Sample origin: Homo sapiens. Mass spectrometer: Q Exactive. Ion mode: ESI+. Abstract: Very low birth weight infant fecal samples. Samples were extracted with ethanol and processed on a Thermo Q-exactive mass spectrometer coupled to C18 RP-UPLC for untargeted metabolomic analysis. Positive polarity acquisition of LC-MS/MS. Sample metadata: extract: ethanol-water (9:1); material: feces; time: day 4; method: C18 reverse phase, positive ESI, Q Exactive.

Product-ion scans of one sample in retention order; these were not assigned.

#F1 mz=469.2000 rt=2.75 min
       peak_mz  abundance [%]
        67.055             12
        69.070             12
        79.055             19
        81.070             30
        83.049             12
        85.029             18
        89.060             21
        93.070             20
        95.049             11
        95.086             26
        97.065             14
        97.101             12
        99.044             19
        99.080             14
       107.086             22
       109.065             17
       109.101             24
       114.066             12
       119.086             13
       121.101             15
       123.080             11
       125.096             19
       127.075             17
       127.112             13
       133.086             13
       133.101             11
       135.117             15
       145.101             15
       147.116             11
       153.091             14
       153.127             16
       159.117             12
       171.137             10
       197.153             16
       259.191             12
       469.202            100

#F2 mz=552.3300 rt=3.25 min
       peak_mz  abundance [%]
        67.055             46
        81.070             92
        83.086             39
        85.065             34
        93.070             62
        95.086             97
        97.101             44
       105.070             49
       107.086             80
       109.101             83
       119.086             68
       121.101             61
       123.081             47
       125.096             79
       131.085             39
       133.101             56
       135.117             45
       145.101             57
       147.117             66
       149.096             37
       149.133             41
       159.117             61
       161.133             48
       175.148             43
       185.133             31
       201.164             58
       215.180             35
       255.210             53
       335.182             39
       395.295             65
       447.346             35
       516.314            100
       517.314             42
       534.326             82
       535.328             39
       552.327             60

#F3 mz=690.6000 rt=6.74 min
       peak_mz  abundance [%]
       109.102             84
       112.916             81
       184.074             93
       319.226            100

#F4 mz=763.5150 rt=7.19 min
       peak_mz  abundance [%]
        59.061             36
        60.045             10
       101.071            100
